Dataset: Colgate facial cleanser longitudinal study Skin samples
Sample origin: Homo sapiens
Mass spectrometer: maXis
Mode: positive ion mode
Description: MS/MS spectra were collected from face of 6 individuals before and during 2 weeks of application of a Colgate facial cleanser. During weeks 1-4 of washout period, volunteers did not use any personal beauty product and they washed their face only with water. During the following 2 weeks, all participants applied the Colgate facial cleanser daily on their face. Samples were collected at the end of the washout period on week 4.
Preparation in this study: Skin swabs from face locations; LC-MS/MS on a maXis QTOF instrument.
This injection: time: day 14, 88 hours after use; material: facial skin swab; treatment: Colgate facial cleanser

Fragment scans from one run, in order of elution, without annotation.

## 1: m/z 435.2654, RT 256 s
435.2667	100
370.2411	29
355.1648	19
345.2370	16
208.0710	16
293.1353	16
279.2306	15
224.1369	15
295.2250	15
293.0923	14
176.1056	14
433.2504	14
167.1051	14
315.1362	13
417.1966	13
329.2110	13
267.0530	13
207.1400	13
253.1118	13
356.2173	13
235.1358	12
229.0857	12
330.2371	12
397.2246	12
181.0428	12
228.1364	12
196.2072	12
201.1662	12

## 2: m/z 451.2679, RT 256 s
451.2653	100
449.2562	56
143.1075	31
118.0875	21
335.1892	20
195.0966	20
363.2245	19
309.1696	18
231.1842	18
137.0975	17
385.1928	15
239.0853	15
293.1152	15
365.1957	14
295.1395	14
356.1761	14
432.2236	13
227.1247	13
133.0937	12
392.2184	12
397.2238	11
415.2232	11
416.2158	11
415.2622	11
417.2623	10
147.1215	10
251.1367	10
279.1144	10

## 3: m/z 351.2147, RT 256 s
351.2119	100
349.1942	43
315.1584	22
307.1915	19
95.0859	19
113.0953	19
185.0416	19
291.2426	17
326.1280	16
285.1359	14
331.0140	14
291.1820	14
270.2275	14
187.1165	14
333.1663	13
349.1624	13
331.1959	12
287.1132	11
292.2047	10
298.0787	9
347.1942	7
221.0897	7
286.0599	7
328.1705	6
239.1222	4
283.1562	3

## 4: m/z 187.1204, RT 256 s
187.1220	100
103.0631	12
95.0842	11
96.0899	9
150.0038	8
171.1009	8
141.0902	7
163.9650	7
159.1012	6
169.1216	5
163.9360	5

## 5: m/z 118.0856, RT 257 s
118.0883	100
91.1111	3

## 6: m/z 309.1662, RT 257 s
309.1643	100
291.1891	22
293.2090	20
273.2031	15
229.2090	15
293.1844	14
193.1246	13
263.1694	13
216.1826	12
135.1132	12
287.1050	12
307.1794	12
115.0725	11
153.1269	11
171.0040	11
179.0710	11
246.9587	10
258.1084	10
193.1570	9
99.0441	9
155.0979	9
261.0922	9
137.1021	8
248.1637	8
307.1394	8
249.0048	7
275.2007	7
289.2289	7

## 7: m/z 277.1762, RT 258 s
217.1420	100
190.1149	15
98.1031	13
259.1929	12
126.0989	12
187.1457	12
261.2507	10
167.1130	10
275.1275	10
125.0959	10
255.0205	8
149.1295	8
261.1436	8
259.0834	8
112.0792	8
218.1517	7
233.1286	6
200.0167	5
152.9459	4

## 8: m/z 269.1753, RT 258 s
229.2197	100
156.0797	48
176.1394	34
210.1231	31
252.2371	30
111.0783	29
255.0899	29
199.1781	24
148.1214	23
168.1689	23
237.0983	19
135.1121	19
222.2231	19
222.1122	18
234.2298	18
234.0861	18
251.2269	18
257.1270	17
153.1259	16
253.2371	15
239.1699	13
143.1142	10
231.9325	10
211.2063	5

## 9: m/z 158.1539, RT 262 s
158.1528	100
141.0928	10

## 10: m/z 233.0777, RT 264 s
229.9866	100
212.9495	93
217.1471	70
185.0989	57
231.0319	29

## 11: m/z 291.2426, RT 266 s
291.2428	100
231.2129	26
141.1038	13
232.2135	11
149.1338	9
95.0874	9
123.1128	9
233.0917	8
225.1503	7
256.0938	7
173.1050	7
233.1553	6
289.2632	6
271.2255	6
272.1532	6
273.1781	6
114.0944	6
99.0562	6
205.1986	5
162.1010	5
179.1008	5
274.2097	4
163.1508	4
170.9710	4
257.0945	4
289.2375	4
231.8882	2
177.0145	2

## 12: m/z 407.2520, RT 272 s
407.2518	100
118.0469	14
182.0954	14
200.1473	11
203.1061	9
253.0318	9
396.2540	9
149.0574	9
209.0776	9
388.2539	9
131.0814	8
318.2212	8
161.0599	8
347.3144	8
277.2296	7
317.1969	7
218.0910	7
360.2275	7
248.1246	6
210.1595	6
405.2183	6
342.1711	5
333.2483	5
277.0878	5
382.1884	5
271.2223	5
221.0791	4
293.2132	3

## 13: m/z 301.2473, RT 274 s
226.2188	100
301.2500	66
227.2195	29
237.2293	19
263.2344	17
284.2288	17
190.1312	16
137.0672	16
258.2439	13
281.7521	13
240.1912	12
240.2304	12
135.1171	12
266.2583	12
299.1218	11
185.1357	11
285.1988	11
266.2343	8

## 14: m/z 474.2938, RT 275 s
474.2959	100
239.1049	18
149.1298	18
139.0527	14
142.1207	14
437.2398	14
439.2547	13
441.2978	11
331.1808	11
363.2444	11
213.1704	11
246.1458	11
301.0912	10
309.1385	10
287.1924	10
431.3223	10
430.2988	10
440.2610	10
412.2455	8
317.1235	8
231.1307	8
245.0435	7
129.1042	7
253.1293	7
263.1546	7
429.2931	6
472.2577	5
282.8094	4

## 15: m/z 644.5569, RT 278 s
240.2313	100
343.2943	75
241.2327	13
344.3020	8
365.2808	5
242.2399	4
366.2834	4
219.1719	4
302.2713	3
89.0586	3
213.1456	3
262.2134	3
543.7961	3
103.0730	3
241.2645	3
191.1104	2
222.0727	2
331.1693	2
412.0464	2
180.1054	2
628.4189	2
214.0857	2
183.1759	2
163.1152	2
388.2393	2
331.2529	2
240.0427	2
499.1805	2

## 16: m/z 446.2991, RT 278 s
446.2983	100
240.2306	21
195.1495	17
400.2899	16
380.2269	15
431.2552	13
426.2755	12
153.1308	12
427.2576	12
152.0481	12
402.2476	11
341.2603	11
401.2367	11
413.3019	11
355.1482	11
319.1780	10
177.1398	10
158.0902	9
119.0858	9
231.1207	8
405.2273	8
444.2758	8
192.0847	7
402.3124	7
410.1842	7
428.2622	7
444.3939	7
401.2918	5

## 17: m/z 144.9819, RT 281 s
121.9651	100
144.9812	79
131.9614	20
103.0489	13
125.0986	9
103.9540	6

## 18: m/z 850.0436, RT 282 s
807.9966	100
850.0501	32
809.0029	17
543.9610	9
583.9819	8
675.9774	8
563.9720	7
228.9137	7
768.0418	6
216.9819	6
175.9912	6
228.9297	6
245.9333	6
349.2575	6
371.1809	6
263.1653	6
378.0713	6
417.1482	5
503.9452	5
329.9370	5
391.1968	5
501.3620	5
492.2291	5
185.9498	5
607.1931	5
431.9446	5
625.3232	5
301.2924	4

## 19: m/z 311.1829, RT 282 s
311.1792	100
253.1472	21
203.1856	16
254.0184	16
275.2024	15
198.0293	13
235.2083	13
309.1576	13
223.1545	11
251.2030	11
287.1548	10
156.1035	10
225.0733	10
158.0850	9
271.2604	9
289.0804	9
289.1322	8
141.0552	8
163.1134	8
217.1981	7
252.1568	7
309.2059	6
275.2716	4
305.1343	3

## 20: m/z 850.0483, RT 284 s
808.0037	100
808.9963	29
850.0482	28
675.9803	15
451.9561	9
366.0748	9
245.9444	8
635.9618	7
479.9926	7
655.9769	6
472.9648	6
847.3558	6
848.4026	6
661.2357	6
544.9661	6
379.2185	5
244.2119	5
489.3122	5
167.9385	5
479.2451	5
471.9598	5
291.9311	5
339.9374	5
481.9904	5
695.9725	5
339.1400	5
353.1944	5
676.9693	5

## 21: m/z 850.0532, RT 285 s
807.9968	100
850.0503	38
809.0048	25
675.9897	11
543.9493	9
632.2203	8
357.9380	7
200.1057	7
777.4537	7
283.9096	6
257.0654	6
451.9686	6
533.3308	6
472.2501	6
290.2726	6
297.9351	6
225.9267	6
523.2520	6
249.9048	6
429.9518	6
246.9162	5
453.2088	5
240.2314	5
347.1670	5
556.1412	5
235.0763	5
556.2805	5
848.3225	5

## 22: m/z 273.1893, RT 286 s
85.1059	100
271.2238	83
238.2203	78
117.0535	72
246.0120	67
161.1283	63
195.1190	63
219.1580	60
240.2266	57

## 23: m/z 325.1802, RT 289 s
325.1778	100
277.2169	34
323.2148	30
225.1591	23
137.0823	22
265.1411	18
166.0612	17
193.1169	17
231.2004	16
257.0489	16
101.0588	16
265.1756	16
283.2627	16
323.1155	15
323.1836	15
247.1362	14
277.1739	14
201.1604	14
255.1271	12
189.0261	10
276.1998	10
267.2690	7
285.1487	5
262.2068	5

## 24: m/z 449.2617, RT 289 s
449.2675	100
431.2580	18
111.0417	13
132.0512	12
324.6518	12
359.1178	12
139.0533	11
240.2428	11
233.1101	11
121.1020	11
267.2122	10
221.1312	9
182.1258	9
324.2564	9
249.1488	9
405.2297	9
231.1006	8
414.3059	8
188.0734	8
425.0832	8
237.1071	8
334.1324	8
447.2892	8
250.1525	7
386.1657	7
263.1608	7
403.2346	6
209.0807	6

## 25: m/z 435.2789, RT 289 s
435.2731	100
433.2666	49
166.0924	34
121.0390	31
277.2283	27
433.2075	26
377.2270	19
365.1939	19
416.2497	19
217.0804	18
265.1362	18
195.0900	18
269.0994	17
416.2868	17
311.0786	17
123.0440	16
110.0676	15
393.1405	15
334.0830	15
350.8748	15
183.1016	14
237.2216	13
373.2556	13
419.2514	13
374.2641	11
235.1537	11
307.1533	11
320.1453	10

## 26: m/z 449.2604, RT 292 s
449.2613	100
121.0350	20
447.2341	19
300.2875	18
311.1903	17
166.0787	15
203.0692	14
432.2691	13
125.0933	13
193.1254	13
350.2300	13
364.2213	13
389.2463	12
447.2832	12
271.1066	11
410.3109	11
95.0482	11
166.0516	10
149.0191	10
301.2269	10
226.2123	10
181.0751	9
211.1335	9
431.2746	9
118.0848	9
391.1257	9
415.2433	8
277.0857	8

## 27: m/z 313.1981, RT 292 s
313.1984	100
280.2620	94
250.2551	24
298.2734	22
91.0579	13
275.2072	13
311.2179	12
205.1663	12
278.2474	11
266.2495	11
297.2565	10
262.2508	10
127.0753	9
240.2402	9
277.2112	9
311.2494	9
255.1575	8
247.0717	8
271.2661	8
223.1319	7
281.2386	7
180.1064	7
248.2352	7
172.1250	7
214.2112	6
268.2554	6
273.1750	6
197.1337	6

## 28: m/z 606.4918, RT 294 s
316.2833	100
317.2870	46
280.2626	30
298.2733	11
281.2677	6
250.2544	6
251.2641	6
265.1800	4
549.3595	4
193.1962	4
215.2191	4
299.2794	3
133.0888	3
282.2596	3
237.1151	3
109.0189	3
289.1628	3
198.1925	3
399.2878	3
390.2272	3
396.9280	3
315.9977	3
213.0401	2
279.2401	2
161.1324	2
285.1537	2
309.2059	2
604.3173	2

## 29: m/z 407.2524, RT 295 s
407.2518	100
389.2484	37
121.0408	21
171.1381	18
297.1663	12
139.0493	11
205.1507	10
164.0590	10
359.0661	9
390.2429	9
101.0581	8
111.0436	8
185.0780	8
348.2447	8
235.1282	8
156.0753	7
291.1916	7
405.2182	7
175.0981	7
317.2001	7
96.0872	7
303.2002	7
331.1976	6
193.1170	6
371.2685	6
179.0636	6
223.1068	6
283.1584	6

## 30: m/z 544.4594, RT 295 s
316.2817	100
280.2585	48
317.2925	27
250.2494	15
542.2631	13
209.1236	11
144.1132	11
115.0709	9
247.1326	9
349.1497	9
500.5010	8
344.1795	8
107.0801	8
233.1459	8
507.3471	8
298.2766	7
301.0419	7
371.2020	7
429.1594	7
475.2612	7
511.3253	7
95.0447	7
252.2641	7
155.1101	7
225.0745	7
265.2139	7
316.2305	6
431.1922	6
